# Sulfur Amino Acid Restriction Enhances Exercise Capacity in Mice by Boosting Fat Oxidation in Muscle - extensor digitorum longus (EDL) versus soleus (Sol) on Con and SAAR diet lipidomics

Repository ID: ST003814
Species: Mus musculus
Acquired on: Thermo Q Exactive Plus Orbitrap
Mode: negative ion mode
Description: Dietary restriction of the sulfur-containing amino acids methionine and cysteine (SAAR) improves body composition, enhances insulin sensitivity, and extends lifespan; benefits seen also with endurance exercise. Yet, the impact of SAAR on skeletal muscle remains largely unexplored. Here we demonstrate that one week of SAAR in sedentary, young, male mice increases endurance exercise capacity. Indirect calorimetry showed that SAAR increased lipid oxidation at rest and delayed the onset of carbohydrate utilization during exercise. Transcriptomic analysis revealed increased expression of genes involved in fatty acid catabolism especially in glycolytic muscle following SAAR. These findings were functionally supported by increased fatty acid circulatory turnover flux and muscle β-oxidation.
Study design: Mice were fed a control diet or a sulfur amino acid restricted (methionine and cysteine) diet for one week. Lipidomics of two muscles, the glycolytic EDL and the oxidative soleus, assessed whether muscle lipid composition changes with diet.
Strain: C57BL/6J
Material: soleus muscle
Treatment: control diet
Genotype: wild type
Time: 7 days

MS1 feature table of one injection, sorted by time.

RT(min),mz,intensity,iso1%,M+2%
13.52,662.970,3.6e4,-,-
13.52,331.176,3.3e4,-,-
13.55,662.477,4.7e4,-,-
13.55,639.442,4.1e4,-,-
13.55,660.554,3.2e4,-,-
13.57,954.566,1.2e5,51,-
13.57,716.524,1.0e5,-,-
13.57,776.548,1.0e5,56,-
13.57,775.551,9.1e4,-,-
13.57,737.675,6.6e4,-,-
13.57,283.112,5.3e4,-,-
13.57,758.580,5.2e4,-,-
13.57,668.656,4.2e4,-,-
13.57,677.610,3.7e4,-,-
13.57,251.129,3.1e4,-,-
13.59,835.507,9.8e4,44,-
13.59,848.514,8.8e4,-,-
13.59,202.903,3.4e4,-,-
13.62,775.596,1.6e5,44,-
13.62,383.353,1.4e5,33,-
13.62,703.300,9.9e4,-,-
13.62,748.493,8.2e4,-,-
13.62,686.310,7.7e4,-,-
13.62,718.483,6.8e4,-,-
13.62,676.279,5.2e4,-,-
13.62,255.104,4.4e4,-,-
13.62,225.150,3.4e4,-,-
13.62,397.226,3.3e4,-,-
13.64,666.240,1.3e5,-,-
13.64,828.576,1.2e5,60,-
13.64,737.497,8.4e4,-,-
13.64,939.596,8.2e4,-,-
13.64,409.311,6.1e4,-,-
13.64,761.931,5.7e4,-,-
13.64,655.421,3.9e4,-,-
13.64,887.615,3.8e4,-,-
13.64,833.559,3.8e4,-,-
13.64,201.904,3.6e4,-,-
13.64,231.978,2.9e4,-,-
13.66,733.602,1.8e5,54,-
13.66,563.541,6.3e4,-,-
13.66,849.501,6.2e4,78,-
13.66,279.163,5.7e4,-,-
13.66,668.238,4.8e4,-,-
13.66,819.510,3.7e4,-,-
13.66,234.158,3.2e4,-,-
13.69,871.485,1.4e5,58,-
13.69,806.608,1.2e5,-,-
13.69,805.611,8.1e4,-,-
13.69,926.468,6.6e4,-,-
13.69,853.577,6.6e4,-,-
13.69,433.140,4.5e4,-,-
13.69,490.302,4.2e4,-,-
13.69,763.287,3.6e4,-,-
13.71,263.950,1.7e5,-,-
13.71,820.511,7.4e4,-,-
13.71,411.158,7.1e4,-,-
13.71,747.262,4.0e4,-,-
13.71,267.124,2.8e4,-,-
13.73,431.337,1.0e5,-,-
13.73,298.943,7.6e4,-,-
13.73,871.623,6.9e4,-,-
13.73,781.547,6.4e4,-,-
13.73,649.552,5.2e4,-,-
13.73,764.514,5.1e4,-,-
13.73,822.606,4.6e4,-,-
13.73,369.301,3.8e4,-,-
13.76,688.492,1.7e5,39,-
13.76,949.550,1.5e5,-,-
13.76,763.272,7.8e4,-,-
13.76,858.600,7.3e4,-,-
13.76,283.417,5.8e4,-,-
13.76,837.637,5.2e4,-,-
13.76,327.145,4.8e4,-,-
13.76,475.256,4.6e4,-,-
13.76,255.364,4.5e4,-,-
13.78,282.280,1.7e5,-,-
13.78,962.553,1.4e5,51,-
13.78,744.281,1.1e5,-,-
13.78,683.610,9.9e4,-,-
13.78,894.585,9.2e4,-,-
13.78,880.569,9.1e4,-,-
13.78,241.181,8.4e4,-,-
13.78,283.119,6.8e4,-,-
13.78,341.161,5.7e4,-,-
13.78,257.176,5.6e4,-,-
13.78,754.579,5.3e4,-,-
13.80,777.632,1.8e5,48,-
13.80,679.626,1.3e5,-,-
13.80,684.601,1.1e5,-,-
13.80,395.389,1.1e5,-,-
13.80,869.591,9.5e4,-,-
13.80,932.563,9.1e4,-,-
13.80,815.819,8.8e4,-,-
13.80,485.312,7.8e4,-,-
13.80,447.223,3.4e4,-,-
13.83,776.621,1.9e5,-,-
13.83,983.875,1.5e5,77,-
13.83,815.651,1.2e5,-,-
13.83,801.636,1.1e5,-,-
